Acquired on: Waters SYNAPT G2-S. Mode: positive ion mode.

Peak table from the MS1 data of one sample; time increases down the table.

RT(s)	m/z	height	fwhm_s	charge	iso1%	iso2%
192	268.164	8.1e2	11	-	-	-
192	463.992	7.7e2	9	-	-	-
192	222.111	5.8e2	20	-	-	-
192	196.087	5.3e2	5	-	-	-
192	327.200	5.2e2	6	-	-	-
192	321.142	5.0e2	27	-	-	-
192	251.043	4.9e2	10	-	-	-
192	128.107	4.8e2	20	-	-	-
192	195.076	4.6e2	5	-	-	-
192	282.130	4.4e2	8	-	-	-
192	197.092	4.0e2	7	-	-	-
192	216.086	4.0e2	17	-	-	-
193	162.055	1.9e3	20	-	-	-
193	213.087	1.8e3	8	-	-	-
193	263.084	1.2e3	20	-	-	-
193	160.097	9.6e2	14	-	-	-
193	132.102	8.3e2	8	-	-	-
193	267.133	8.2e2	19	-	-	-
193	281.113	8.1e2	9	-	-	-
193	325.139	7.8e2	9	-	-	-
193	244.098	5.9e2	14	-	-	-
193	245.077	5.7e2	11	-	-	-
193	320.161	4.9e2	4	-	-	-
193	261.095	4.4e2	7	-	-	-
193	112.051	4.2e2	9	-	-	-
193	253.117	4.1e2	14	-	-	-
193	241.104	4.0e2	21	-	-	-
194	238.069	1.3e3	8	-	-	-
194	268.061	5.4e2	12	-	-	-
194	291.130	4.3e2	7	-	-	-
196	256.103	2.2e3	14	-	-	-
196	246.079	2.0e3	11	-	-	-
196	302.149	1.2e3	14	-	-	-
196	135.091	9.3e2	12	-	-	-
196	343.044	7.7e2	12	-	-	-
196	142.086	6.1e2	8	-	-	-
196	200.074	6.0e2	10	-	-	-
196	133.076	4.3e2	11	-	-	-
197	257.080	1.8e3	6	1	19	-
197	285.127	1.4e3	3	-	-	-
197	285.086	5.8e2	4	-	-	-
197	158.461	4.3e2	11	-	-	-
198	267.058	2.1e3	13	-	-	-
198	191.045	1.7e3	12	-	-	-
198	155.045	1.2e3	13	-	-	-
198	125.034	8.1e2	12	-	-	-
198	433.111	7.7e2	6	-	-	-
198	167.070	4.5e2	20	-	-	-
199	179.045	8.9e2	11	-	-	-
199	177.054	6.9e2	17	-	-	-
199	121.101	5.2e2	7	-	-	-
199	158.384	4.8e2	3	-	-	-
200	144.081	1.9e3	8	1	13	-
200	177.164	1.4e3	7	-	-	-
200	327.067	1.2e3	13	1	35	-
200	285.121	7.7e2	10	-	-	-
200	411.195	6.0e2	8	-	-	-
200	341.179	6.0e2	7	-	-	-
201	125.107	1.3e3	10	-	-	-
201	319.135	9.4e2	7	-	-	-
201	379.133	6.5e2	7	-	-	-
201	363.162	6.4e2	9	-	-	-
201	297.153	6.2e2	5	-	-	-
201	758.225	6.1e2	11	-	-	-
201	335.108	5.3e2	11	-	-	-
201	143.118	5.3e2	8	-	-	-
202	140.107	1.3e3	14	-	-	-
202	267.135	8.2e2	12	-	-	-
202	158.413	6.3e2	16	-	-	-
202	159.065	5.7e2	6	-	-	-
203	154.061	1.3e3	7	-	-	-
203	399.124	1.0e3	10	-	-	-
203	137.060	9.2e2	14	-	-	-
203	147.044	6.5e2	8	-	-	-
203	415.099	5.9e2	5	-	-	-
203	423.161	5.5e2	8	-	-	-
203	158.430	4.8e2	9	-	-	-
204	158.395	5.0e2	17	-	-	-
204	260.052	5.0e2	8	-	-	-
204	181.095	4.3e2	6	-	-	-
204	248.076	4.1e2	7	-	-	-
205	240.108	1.1e3	10	-	-	-
205	103.054	9.4e2	7	-	-	-
205	143.030	8.0e2	55	-	-	-
205	233.156	5.7e2	14	-	-	-
205	158.449	5.3e2	21	-	-	-
205	276.179	4.6e2	7	-	-	-
205	240.987	4.0e2	10	-	-	-
206	124.024	2.2e3	48	-	-	-
206	257.094	1.2e3	7	1	25	-
206	256.085	1.1e3	10	-	-	-
206	294.057	8.7e2	6	-	-	-
206	223.107	7.1e2	5	-	-	-
206	516.245	6.9e2	4	-	-	-
206	166.054	6.8e2	6	-	-	-
206	241.107	5.2e2	11	-	-	-
206	125.024	5.2e2	18	-	-	-
206	158.456	5.2e2	13	-	-	-
206	412.161	4.2e2	10	-	-	-
207	299.054	1.8e3	11	-	-	-
207	173.164	9.9e2	7	-	-	-
207	445.075	7.3e2	5	-	-	-
207	115.075	7.2e2	6	-	-	-
207	286.086	5.9e2	6	-	-	-
207	759.225	5.7e2	21	-	-	-
207	158.403	5.0e2	16	-	-	-
207	166.051	4.7e2	10	-	-	-
207	168.065	4.5e2	13	-	-	-
208	175.086	2.2e3	5	-	-	-
208	221.091	2.2e3	5	1	22	-
208	238.093	2.1e3	6	-	-	-
208	447.090	1.7e3	6	-	-	-
208	503.116	9.7e2	5	-	-	-
208	158.060	9.4e2	5	-	-	-
208	244.062	8.9e2	6	-	-	-
208	217.097	8.8e2	18	-	-	-
208	210.073	7.7e2	4	-	-	-
208	121.028	7.1e2	9	-	-	-
208	163.041	6.2e2	4	-	-	-
208	216.123	5.8e2	5	-	-	-
208	244.098	5.4e2	11	-	-	-
208	158.465	5.4e2	11	-	-	-
208	101.008	4.6e2	45	-	-	-
208	199.087	4.1e2	7	-	-	-
209	138.055	2.1e3	12	1	18	-
209	140.107	1.5e3	7	-	-	-
209	143.070	1.3e3	6	-	-	-
209	220.083	1.1e3	5	-	-	-
209	188.091	1.0e3	6	-	-	-
209	186.075	9.9e2	16	-	-	-
209	206.117	9.8e2	5	-	-	-
209	244.095	5.6e2	9	-	-	-
209	170.011	4.9e2	5	-	-	-
209	186.112	4.4e2	13	-	-	-
209	341.083	4.0e2	3	-	-	-
209	224.112	4.0e2	8	-	-	-
210	206.102	1.2e3	7	-	-	-
210	332.132	9.1e2	12	-	-	-
210	336.128	6.7e2	6	-	-	-
210	123.117	4.6e2	13	-	-	-
210	122.026	4.1e2	14	-	-	-
212	182.057	1.8e3	6	-	-	-
212	226.092	6.9e2	6	-	-	-
212	242.070	5.7e2	7	-	-	-
213	152.060	1.9e3	6	-	-	-
213	256.047	1.8e3	7	-	-	-
213	267.136	1.5e3	7	-	-	-
213	453.079	7.8e2	8	-	-	-
213	184.108	7.1e2	5	-	-	-
213	203.037	6.6e2	7	-	-	-
213	198.075	6.4e2	8	-	-	-
213	505.095	4.4e2	7	-	-	-
213	299.127	4.1e2	5	-	-	-
214	134.060	1.8e3	7	-	-	-
214	199.075	1.8e3	7	-	-	-
214	154.086	1.5e3	13	-	-	-
214	227.070	1.4e3	7	-	-	-
214	179.070	9.7e2	6	-	-	-
214	140.070	8.0e2	8	-	-	-
214	144.044	7.9e2	5	-	-	-
214	485.116	5.3e2	4	-	-	-
214	144.364	5.1e2	19	-	-	-
214	226.118	4.7e2	4	-	-	-
214	197.059	4.3e2	7	-	-	-
214	238.074	4.2e2	9	-	-	-
214	227.139	4.0e2	12	-	-	-
215	380.133	1.9e3	4	-	-	-
215	254.149	1.5e3	5	-	-	-
215	189.126	1.5e3	7	-	-	-
215	136.039	1.5e3	6	-	-	-
215	291.136	1.4e3	4	-	-	-
215	273.074	1.3e3	5	-	-	-
215	237.054	1.2e3	7	-	-	-
215	162.021	1.0e3	10	-	-	-
215	178.086	9.4e2	5	-	-	-
215	215.139	8.1e2	5	-	-	-
215	315.137	7.4e2	4	-	-	-
215	131.085	7.2e2	6	-	-	-
215	167.070	7.0e2	7	-	-	-
215	174.112	6.6e2	8	-	-	-
215	137.023	5.8e2	5	-	-	-
215	161.132	5.6e2	7	-	-	-
215	170.080	5.5e2	9	-	-	-
215	201.125	5.3e2	7	-	-	-
215	209.154	5.1e2	6	-	-	-
215	189.090	4.8e2	11	-	-	-
215	144.316	4.4e2	16	-	-	-
215	137.096	4.3e2	6	-	-	-
215	225.122	4.0e2	8	-	-	-
216	125.071	2.2e3	5	-	-	-
216	189.124	2.2e3	6	-	-	-
216	351.015	2.1e3	5	-	-	-
216	123.044	2.0e3	6	-	-	-
216	243.133	2.0e3	4	-	-	-
216	195.137	2.0e3	4	-	-	-
216	129.054	1.9e3	4	-	-	-
216	210.112	1.7e3	5	-	-	-
216	269.148	1.7e3	4	-	-	-
216	199.107	1.6e3	3	-	-	-
216	175.108	1.5e3	4	-	-	-
